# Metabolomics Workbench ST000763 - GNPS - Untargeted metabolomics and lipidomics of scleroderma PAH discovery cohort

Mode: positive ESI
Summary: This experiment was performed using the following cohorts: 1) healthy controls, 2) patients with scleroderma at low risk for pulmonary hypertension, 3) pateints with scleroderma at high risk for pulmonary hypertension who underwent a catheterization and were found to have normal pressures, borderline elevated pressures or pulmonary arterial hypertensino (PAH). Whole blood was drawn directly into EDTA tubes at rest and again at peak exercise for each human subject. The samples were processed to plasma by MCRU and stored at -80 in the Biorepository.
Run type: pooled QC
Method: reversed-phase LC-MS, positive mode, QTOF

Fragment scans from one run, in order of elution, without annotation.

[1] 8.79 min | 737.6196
[
> 59.0633 : 5
> 88.1132 : 41
> 178.9994 : 3
> 264.2664 : 3
> 278.2890 : 3
> 431.2836 : 2
> 432.2888 : 3
> 481.3185 : 1
> 579.5349 : 8
> 602.6195 : 1
> 614.6302 : 1
> 620.6392 : 5
> 632.6347 : 25
> 638.6453 : 13
> 650.6422 : 11
> 684.5583 : 2
> 684.5843 : 1
> 702.5737 : 13
> 720.4976 : 1
> 720.5431 : 1
> 720.5846 : 2
> 737.6137 : 100
]

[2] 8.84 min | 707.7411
[
> 59.0627 : 2
> 88.1130 : 17
> 369.3404 : 2
> 411.3492 : 3
> 462.3704 : 2
> 468.4231 : 3
> 523.4459 : 3
> 523.4702 : 7
> 524.4750 : 27
> 608.6308 : 13
> 630.5350 : 3
> 634.6475 : 2
> 639.6288 : 2
> 639.6458 : 4
> 648.5413 : 5
> 667.2339 : 9
> 672.5865 : 24
> 672.6572 : 5
> 689.5880 : 4
> 690.5909 : 2
> 690.7211 : 99
> 707.7347 : 100
]

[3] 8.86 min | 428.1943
[
> 60.0878 : 10
> 73.0300 : 2
> 88.1140 : 68
> 102.1295 : 100
> 185.1095 : 14
> 271.1495 : 5
> 338.8740 : 3
> 341.1669 : 3
> 341.1917 : 11
> 341.2281 : 5
> 356.8803 : 12
> 393.1921 : 6
]

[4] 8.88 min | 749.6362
[
> 264.2683 : 20
> 282.2802 : 3
> 432.3527 : 2
> 433.3524 : 3
> 614.6212 : 8
> 632.6334 : 100
> 650.6424 : 31
]

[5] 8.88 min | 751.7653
[
> 88.1131 : 1
> 102.1287 : 42
> 264.2681 : 4
> 265.2738 : 1
> 614.6125 : 1
> 614.6312 : 1
> 632.6273 : 15
> 633.6425 : 2
> 634.6390 : 11
> 650.6422 : 6
> 652.6539 : 3
> 751.7621 : 100
]

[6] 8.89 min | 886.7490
[
> 259.2042 : 3
> 549.4876 : 6
> 569.4535 : 2
> 571.4613 : 3
> 573.4901 : 2
> 575.5009 : 13
> 589.4797 : 5
> 595.4695 : 7
> 597.4846 : 3
> 599.5005 : 4
> 833.7015 : 2
> 851.7065 : 87
> 869.7134 : 5
> 886.7396 : 100
]

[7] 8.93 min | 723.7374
[
> 59.0636 : 4
> 74.0984 : 4
> 88.1132 : 12
> 89.1192 : 2
> 264.2611 : 5
> 319.2253 : 1
> 320.2237 : 1
> 369.3514 : 12
> 370.3578 : 12
> 425.3463 : 3
> 607.3888 : 2
> 608.5671 : 8
> 614.6238 : 4
> 632.6352 : 24
> 636.6729 : 1
> 650.6161 : 2
> 650.6373 : 5
> 650.6626 : 5
> 663.4481 : 8
> 670.6326 : 1
> 688.5596 : 2
> 688.5838 : 3
> 688.7433 : 1
> 705.6550 : 1
> 706.4967 : 6
> 706.5752 : 4
> 706.6132 : 3
> 723.7408 : 100
]

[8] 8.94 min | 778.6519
[
> 88.1134 : 18
> 193.0191 : 3
> 209.0128 : 2
> 221.0477 : 16
> 237.0448 : 4
> 461.2920 : 6
> 467.4099 : 6
> 473.3285 : 29
> 489.3252 : 4
> 491.3408 : 3
> 549.4879 : 6
> 575.5055 : 18
> 577.5209 : 3
> 701.5571 : 2
> 710.3843 : 13
> 713.5796 : 3
> 725.6147 : 8
> 743.6183 : 100
> 760.6482 : 3
> 761.6348 : 15
]

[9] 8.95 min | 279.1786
[
> 77.0385 : 2
> 88.1141 : 14
> 93.0365 : 3
> 98.9767 : 100
> 99.0123 : 3
> 121.0297 : 5
> 149.0231 : 97
> 158.0102 : 2
> 158.9962 : 53
> 159.0335 : 83
> 171.0402 : 3
> 173.0523 : 6
> 201.0461 : 31
> 205.0852 : 9
> 219.0137 : 4
> 219.0538 : 24
> 219.0898 : 24
]

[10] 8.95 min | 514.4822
[
> 88.1140 : 72
> 102.1301 : 6
> 123.0953 : 4
> 413.2712 : 15
> 454.2610 : 6
> 456.3707 : 19
> 479.2954 : 4
> 514.4858 : 100
]

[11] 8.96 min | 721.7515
[
> 59.0639 : 2
> 88.1135 : 30
> 284.2956 : 1
> 369.3518 : 2
> 370.3520 : 3
> 424.3962 : 1
> 451.2244 : 1
> 538.5012 : 2
> 580.5352 : 1
> 616.6324 : 1
> 634.6495 : 13
> 686.6105 : 3
> 704.6196 : 1
> 709.5461 : 1
> 721.7531 : 100
]

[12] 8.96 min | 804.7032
[
> 88.1138 : 16
> 102.1282 : 1
> 413.2648 : 29
> 414.2698 : 30
> 493.4242 : 5
> 505.3884 : 1
> 519.4344 : 1
> 545.4559 : 2
> 547.4753 : 2
> 573.4891 : 9
> 575.5027 : 5
> 601.5118 : 8
> 621.4883 : 2
> 744.4601 : 1
> 744.6231 : 1
> 745.4780 : 2
> 751.7681 : 1
> 769.7759 : 3
> 786.6912 : 1
> 787.6356 : 1
> 787.6547 : 1
> 787.7767 : 1
> 804.6982 : 100
]

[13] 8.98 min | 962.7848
[
> 309.2238 : 3
> 599.4998 : 12
> 600.5046 : 2
> 601.5171 : 34
> 621.4758 : 2
> 623.5047 : 6
> 625.5181 : 16
> 627.5309 : 3
> 645.4844 : 5
> 647.4940 : 4
> 649.5164 : 3
> 671.5043 : 2
> 927.7328 : 100
> 944.7803 : 2
]

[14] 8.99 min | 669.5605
[
> 147.1151 : 3
> 161.1322 : 3
> 233.2221 : 2
> 243.2057 : 4
> 259.2370 : 2
> 301.2158 : 7
> 313.2989 : 2
> 367.3377 : 4
> 369.3512 : 84
> 587.4966 : 3
> 634.5938 : 2
> 669.5593 : 100
]

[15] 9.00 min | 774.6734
[
> 88.1136 : 14
> 111.0879 : 1
> 184.0633 : 1
> 184.0751 : 1
> 221.0864 : 3
> 222.0970 : 2
> 223.0839 : 2
> 281.0568 : 1
> 295.1048 : 1
> 297.0872 : 1
> 369.3587 : 1
> 370.1252 : 2
> 371.1118 : 1
> 445.1923 : 1
> 549.4959 : 1
> 689.5673 : 7
> 689.6493 : 3
> 714.4442 : 2
> 715.4658 : 3
> 739.6587 : 2
> 739.7077 : 1
> 756.5535 : 1
> 756.5768 : 1
> 756.7224 : 3
> 757.6027 : 2
> 757.7388 : 2
> 774.6751 : 100
]

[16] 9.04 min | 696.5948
[
> 293.2125 : 6
> 310.3124 : 2
> 311.2194 : 7
> 328.3199 : 4
> 369.3521 : 54
> 370.3564 : 9
> 397.3313 : 7
> 399.3905 : 2
> 409.3353 : 2
> 411.3480 : 2
> 423.3492 : 6
> 437.3651 : 4
> 439.3758 : 5
> 439.3975 : 2
> 451.3776 : 2
> 467.4093 : 3
> 479.4123 : 3
> 495.4423 : 4
> 537.4813 : 2
> 563.5063 : 2
> 577.5303 : 2
> 579.5364 : 4
> 581.5413 : 34
> 660.6626 : 5
> 661.5926 : 8
> 678.6729 : 22
> 679.5745 : 3
> 696.6038 : 100
]

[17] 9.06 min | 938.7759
[
> 311.2372 : 4
> 573.4851 : 2
> 575.4998 : 15
> 576.5043 : 4
> 577.5089 : 4
> 601.5175 : 27
> 621.4878 : 6
> 623.5016 : 10
> 647.5033 : 11
> 649.5192 : 2
> 903.7410 : 100
> 920.7695 : 3
> 938.7748 : 93
]

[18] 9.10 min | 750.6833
[
> 88.1137 : 100
> 221.0466 : 5
> 361.2701 : 4
> 365.3274 : 6
> 369.3586 : 5
> 452.3779 : 4
> 453.3855 : 7
> 454.4052 : 6
> 470.3680 : 5
> 523.4583 : 5
> 633.6464 : 4
> 709.3784 : 12
> 715.5881 : 26
> 732.6511 : 5
> 733.7100 : 5
> 748.2592 : 5
]

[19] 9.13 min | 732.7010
[
> 88.1130 : 14
> 135.1190 : 1
> 147.1176 : 1
> 149.1289 : 1
> 161.1310 : 1
> 162.1378 : 1
> 184.0743 : 1
> 234.2320 : 1
> 243.2101 : 1
> 273.2602 : 1
> 328.2365 : 1
> 329.2371 : 1
> 368.3354 : 1
> 369.3501 : 13
> 370.3550 : 27
> 371.3576 : 16
> 646.6496 : 1
> 672.5739 : 1
> 672.6129 : 1
> 697.5833 : 12
> 715.6943 : 1
> 732.6976 : 100
]

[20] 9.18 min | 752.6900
[
> 59.0628 : 2
> 88.1131 : 24
> 361.2697 : 1
> 369.3466 : 1
> 546.4561 : 1
> 752.6868 : 100
]

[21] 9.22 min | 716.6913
[
> 59.0634 : 27
> 716.6920 : 100
]

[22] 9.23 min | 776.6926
[
> 88.1128 : 16
> 102.0907 : 1
> 118.0840 : 1
> 360.3453 : 1
> 369.3752 : 1
> 432.3520 : 1
> 477.3580 : 1
> 480.4115 : 1
> 481.4162 : 1
> 503.3687 : 1
> 504.4231 : 1
> 523.4643 : 1
> 575.4824 : 1
> 577.5169 : 5
> 640.6266 : 13
> 675.6462 : 1
> 675.6701 : 3
> 680.6121 : 1
> 716.5657 : 1
> 723.7489 : 1
> 759.6879 : 1
> 759.7270 : 2
> 759.7631 : 2
> 776.6870 : 100
]

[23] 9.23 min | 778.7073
[
> 59.0621 : 6
> 88.1122 : 4
> 100.1122 : 5
> 193.0169 : 3
> 221.0461 : 18
> 237.0430 : 4
> 332.1485 : 2
> 369.3556 : 7
> 461.2914 : 6
> 473.3282 : 31
> 489.3205 : 4
> 549.4894 : 4
> 696.5944 : 15
> 713.5671 : 4
> 718.5643 : 4
> 725.6138 : 8
> 731.5714 : 3
> 743.6171 : 100
> 760.6653 : 2
> 761.6288 : 14
]

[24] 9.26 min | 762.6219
[
> 263.2359 : 4
> 463.3777 : 54
> 465.3937 : 100
> 467.4081 : 11
> 489.3929 : 7
> 491.4091 : 41
> 493.4253 : 3
> 517.4255 : 15
> 519.4398 : 19
> 545.4550 : 33
> 547.4696 : 12
> 573.4874 : 36
> 575.5021 : 13
> 601.5187 : 59
> 680.6182 : 29
> 727.6214 : 4
> 745.6309 : 22
> 760.2390 : 2
]

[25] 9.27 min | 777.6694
[
> 59.0619 : 5
> 88.1123 : 6
> 370.3553 : 2
> 465.3812 : 1
> 573.4901 : 1
> 641.6146 : 1
> 641.6445 : 1
> 660.6493 : 4
> 660.6758 : 4
> 676.6603 : 1
> 678.6572 : 1
> 717.4730 : 1
> 717.5750 : 1
> 742.7377 : 1
> 760.7131 : 1
> 777.6687 : 100
]

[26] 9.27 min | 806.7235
[
> 88.1132 : 20
> 184.0713 : 1
> 343.2539 : 2
> 413.2671 : 1
> 414.2689 : 1
> 415.2652 : 1
> 416.2717 : 1
> 422.3167 : 1
> 495.4384 : 13
> 519.4349 : 1
> 521.4519 : 2
> 523.4766 : 1
> 533.4237 : 2
> 547.4819 : 3
> 549.4858 : 7
> 575.5031 : 20
> 577.5159 : 15
> 603.5291 : 5
> 702.6034 : 7
> 711.3469 : 1
> 743.4619 : 1
> 746.4949 : 1
> 746.6161 : 1
> 771.6487 : 2
> 771.7684 : 1
> 789.6328 : 1
> 789.6578 : 3
> 806.7163 : 100
]

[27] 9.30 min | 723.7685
[
> 59.0637 : 44
> 88.1138 : 40
> 424.3863 : 2
> 608.5701 : 3
> 618.6500 : 2
> 636.6655 : 16
> 663.4531 : 2
> 688.6309 : 17
> 723.7714 : 100
]

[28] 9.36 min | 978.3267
[
> 88.1136 : 40
> 575.4674 : 5
> 603.5418 : 6
> 630.4590 : 6
> 678.4736 : 6
> 680.6039 : 4
> 808.5927 : 7
> 835.6670 : 4
> 893.5651 : 6
> 893.6125 : 4
> 893.6400 : 10
> 893.7123 : 99
> 896.7235 : 15
> 896.7630 : 4
> 898.7570 : 7
> 901.7065 : 4
> 913.4910 : 4
> 918.4601 : 7
> 918.5226 : 11
> 920.7434 : 30
> 925.5056 : 4
> 925.7907 : 19
> 943.7914 : 34
> 947.5779 : 5
> 960.7465 : 6
> 961.7999 : 6
> 961.8470 : 9
> 978.3340 : 100
]

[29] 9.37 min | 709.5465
[
> 135.1165 : 1
> 147.1169 : 1
> 161.1311 : 1
> 165.1646 : 1
> 175.1456 : 1
> 234.2268 : 1
> 287.2833 : 1
> 288.2686 : 1
> 305.2470 : 1
> 341.2097 : 8
> 365.3147 : 1
> 367.3374 : 4
> 368.3404 : 4
> 369.3506 : 20
> 370.3550 : 24
> 412.3450 : 1
> 674.5938 : 23
> 692.6266 : 1
> 709.5505 : 100
]

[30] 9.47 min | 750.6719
[
> 88.1133 : 13
> 439.3838 : 1
> 449.3563 : 1
> 451.3757 : 4
> 453.3947 : 2
> 463.3762 : 1
> 465.3857 : 1
> 467.4116 : 1
> 477.3940 : 7
> 479.4103 : 3
> 491.4108 : 1
> 493.4270 : 3
> 495.4459 : 1
> 505.4210 : 2
> 507.4428 : 1
> 521.4586 : 3
> 533.4525 : 1
> 535.4584 : 1
> 549.4843 : 25
> 551.4970 : 1
> 563.5073 : 3
> 577.5153 : 2
> 591.5302 : 1
> 715.5764 : 1
> 715.6470 : 1
> 733.7847 : 1
> 748.2670 : 1
> 750.6685 : 100
]

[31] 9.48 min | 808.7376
[
> 88.1135 : 30
> 184.0733 : 1
> 521.4537 : 2
> 523.4744 : 1
> 535.4367 : 1
> 549.4859 : 10
> 577.5167 : 29
> 791.6771 : 1
> 806.1430 : 1
> 808.7326 : 100
]

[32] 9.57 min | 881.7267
[
> 59.0629 : 3
> 285.2216 : 1
> 287.2385 : 1
> 551.4955 : 1
> 566.5235 : 1
> 576.4967 : 1
> 577.5164 : 4
> 579.5284 : 2
> 592.5390 : 1
> 597.4795 : 1
> 599.4975 : 1
> 625.5261 : 1
> 791.5322 : 1
> 792.5490 : 1
> 796.6511 : 28
> 821.5546 : 1
> 821.6339 : 1
> 863.7555 : 1
> 864.6805 : 2
> 881.7381 : 100
]

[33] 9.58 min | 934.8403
[
> 88.1126 : 15
> 589.4777 : 12
> 599.4991 : 5
> 599.5167 : 5
> 604.5285 : 4
> 613.4882 : 4
> 623.5031 : 100
> 625.5151 : 15
> 633.4930 : 5
> 633.5227 : 4
> 634.5096 : 4
> 647.4961 : 5
> 649.5216 : 3
> 675.3395 : 5
> 678.5397 : 4
> 749.4293 : 3
> 770.6205 : 6
> 821.4777 : 4
> 827.6455 : 6
> 857.7171 : 6
> 898.7634 : 4
> 899.7468 : 15
> 899.8132 : 4
> 917.7302 : 42
]

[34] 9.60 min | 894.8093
[
> 261.2174 : 3
> 262.2254 : 2
> 337.2689 : 2
> 549.4862 : 5
> 575.5049 : 8
> 577.3776 : 2
> 577.5179 : 100
> 578.5236 : 3
> 579.5349 : 12
> 594.5129 : 3
> 595.4766 : 7
> 595.5233 : 3
> 596.4729 : 20
> 597.4808 : 35
> 598.4909 : 47
> 599.4954 : 49
> 600.5101 : 4
> 601.5193 : 3
> 603.5347 : 47
> 605.5458 : 4
> 620.5343 : 2
> 621.5494 : 5
> 829.6765 : 3
> 859.7106 : 9
> 859.7702 : 24
> 877.7231 : 66
]

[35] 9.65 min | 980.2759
[
> 207.0304 : 1
> 221.0851 : 3
> 281.0504 : 5
> 291.2279 : 4
> 295.1058 : 1
> 341.0215 : 2
> 347.2595 : 1
> 355.0693 : 6
> 369.1178 : 1
> 429.0741 : 2
> 429.0926 : 6
> 503.1095 : 8
> 655.4955 : 5
> 822.6432 : 2
> 822.6769 : 4
> 895.6935 : 2
> 895.7498 : 1
> 898.6890 : 4
> 898.7138 : 2
> 922.6918 : 1
> 963.2548 : 1
> 963.7260 : 49
> 980.2709 : 100
]

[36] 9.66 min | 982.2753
[
> 207.0381 : 1
> 221.0872 : 2
> 281.0486 : 5
> 282.0446 : 2
> 283.0410 : 1
> 291.2309 : 2
> 341.0122 : 2
> 343.0193 : 2
> 355.0716 : 4
> 356.0655 : 3
> 357.0708 : 2
> 429.0912 : 5
> 430.0897 : 3
> 431.0851 : 3
> 503.1093 : 4
> 504.1130 : 3
> 505.0998 : 3
> 505.1232 : 1
> 619.4788 : 1
> 656.4863 : 1
> 657.4957 : 2
> 821.6625 : 4
> 897.6903 : 32
> 964.7430 : 3
> 965.2410 : 1
> 965.7227 : 10
> 965.7519 : 4
> 982.2750 : 100
]

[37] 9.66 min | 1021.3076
[
> 59.0644 : 6
> 102.1242 : 1
> 603.5791 : 9
> 796.6550 : 14
> 821.6413 : 13
> 823.7050 : 7
> 871.6733 : 6
> 897.7037 : 4
> 899.6902 : 2
> 961.5318 : 2
> 961.5690 : 4
> 1003.8873 : 4
> 1021.3177 : 100
]

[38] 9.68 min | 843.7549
[
> 261.2206 : 3
> 263.2379 : 3
> 543.4394 : 4
> 544.4432 : 9
> 545.4565 : 54
> 546.4595 : 100
> 547.4717 : 14
> 548.4742 : 29
> 571.4691 : 13
> 572.4762 : 29
> 573.4862 : 3
> 574.4921 : 6
> 597.4867 : 4
> 598.4905 : 10
> 599.5014 : 27
> 600.5059 : 65
> 602.5219 : 5
> 808.6927 : 7
> 826.7001 : 63
]

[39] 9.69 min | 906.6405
[
> 601.5087 : 2
> 601.5290 : 2
> 603.5272 : 2
> 821.6587 : 100
> 846.6531 : 3
> 848.6882 : 8
> 871.7655 : 2
> 889.6972 : 2
> 889.7593 : 3
> 897.7057 : 4
> 897.7436 : 3
> 906.6382 : 100
]

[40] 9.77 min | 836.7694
[
> 88.1131 : 45
> 549.4856 : 9
> 563.4635 : 2
> 575.5045 : 2
> 577.5187 : 29
> 605.5472 : 2
> 819.6976 : 2
> 836.7641 : 100
]

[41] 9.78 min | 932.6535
[
> 88.1137 : 4
> 603.5276 : 2
> 771.6132 : 2
> 771.6427 : 3
> 798.6537 : 3
> 847.6697 : 72
> 850.6849 : 2
> 873.6511 : 3
> 874.6675 : 2
> 874.6996 : 17
> 897.6729 : 2
> 897.7626 : 3
> 915.7235 : 5
> 932.6526 : 100
]

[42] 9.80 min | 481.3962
[
> 88.1131 : 70
> 89.1148 : 36
> 90.1187 : 7
> 102.1268 : 3
> 132.1401 : 2
> 197.1196 : 2
> 481.3983 : 100
]

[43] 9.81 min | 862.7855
[
> 88.1139 : 40
> 547.4706 : 1
> 549.4882 : 3
> 563.4681 : 1
> 575.5029 : 21
> 577.5171 : 5
> 589.4827 : 1
> 603.5342 : 16
> 845.7278 : 2
> 860.0374 : 1
> 862.7799 : 100
]

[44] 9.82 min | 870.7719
[
> 243.2112 : 3
> 261.2229 : 6
> 262.2256 : 4
> 337.2717 : 3
> 338.2774 : 3
> 547.4713 : 3
> 548.4726 : 5
> 549.4796 : 6
> 570.4593 : 6
> 571.4651 : 19
> 572.4755 : 37
> 573.4822 : 70
> 574.4918 : 72
> 575.4952 : 80
> 576.5046 : 16
> 577.5112 : 14
> 595.4691 : 6
> 596.4745 : 24
> 597.4803 : 38
> 598.4902 : 31
> 599.4958 : 41
> 600.5067 : 10
> 601.5085 : 17
> 603.5263 : 5
> 625.5112 : 4
> 835.7078 : 10
> 853.7187 : 100
> 867.9580 : 3
]

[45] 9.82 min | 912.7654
[
> 88.1129 : 7
> 337.2751 : 1
> 339.2893 : 1
> 523.4680 : 1
> 575.5062 : 2
> 577.5176 : 6
> 591.4966 : 1
> 599.5011 : 2
> 601.5187 : 30
> 603.5329 : 30
> 613.4811 : 3
> 615.4941 : 1
> 625.5143 : 4
> 877.7300 : 2
> 895.7352 : 14
> 909.8434 : 1
> 912.7747 : 100
]

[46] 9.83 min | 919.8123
[
> 287.2368 : 6
> 311.2467 : 9
> 312.2483 : 5
> 337.2724 : 14
> 338.2774 : 6
> 339.2890 : 6
> 572.4774 : 9
> 573.4872 : 61
> 574.4907 : 96
> 597.4858 : 46
> 598.4913 : 82
> 599.5026 : 25
> 600.5063 : 57
> 604.5361 : 6
> 606.5580 : 7
> 618.5143 : 9
> 619.4719 : 6
> 620.4751 : 9
> 620.5298 : 15
> 621.4874 : 23
> 622.4901 : 51
> 623.5037 : 21
> 624.5058 : 42
> 626.5223 : 12
> 647.5018 : 13
> 648.5059 : 33
> 884.7202 : 7
> 902.7299 : 100
]

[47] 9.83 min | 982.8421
[
> 88.1128 : 4
> 577.5233 : 2
> 599.5082 : 2
> 824.6775 : 4
> 897.6926 : 11
> 899.6976 : 3
> 900.7081 : 100
> 924.7078 : 13
> 965.7238 : 8
]

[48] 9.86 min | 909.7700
[
> 59.0638 : 4
> 590.5051 : 1
> 612.4856 : 1
> 824.6778 : 35
> 892.7016 : 2
> 899.7082 : 3
> 909.7601 : 100
]

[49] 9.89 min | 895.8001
[
> 259.2058 : 3
> 261.2222 : 5
> 287.2380 : 4
> 311.2582 : 3
> 337.2731 : 9
> 338.2762 : 6
> 339.2880 : 4
> 547.4733 : 6
> 548.4736 : 10
> 573.4871 : 27
> 574.4906 : 62
> 575.5028 : 3
> 576.5054 : 6
> 595.4720 : 14
> 596.4757 : 25
> 597.4871 : 42
> 598.4906 : 75
> 599.5029 : 36
> 600.5056 : 72
> 601.5193 : 15
> 602.5225 : 31
> 622.4874 : 3
> 623.5009 : 9
> 624.5062 : 22
> 650.5209 : 10
> 860.7207 : 11
> 878.7305 : 100
> 892.8889 : 3
]

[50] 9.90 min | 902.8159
[
> 60.0832 : 1
> 100.1137 : 1
> 102.1289 : 28
> 574.4974 : 1
> 575.5036 : 1
> 600.5093 : 1
> 601.5127 : 1
> 603.5338 : 1
> 624.5107 : 1
> 885.6848 : 1
> 885.7098 : 1
> 885.7343 : 1
> 902.8112 : 100
]

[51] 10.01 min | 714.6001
[
> 135.1169 : 3
> 147.1169 : 2
> 149.1323 : 2
> 161.1325 : 3
> 175.1488 : 3
> 219.2114 : 3
> 233.2250 : 3
> 243.2116 : 3
> 247.2405 : 2
> 257.2265 : 2
> 259.2375 : 3
> 299.2713 : 2
> 367.3372 : 23
> 369.3495 : 100
> 385.3459 : 15
> 714.6028 : 62
]
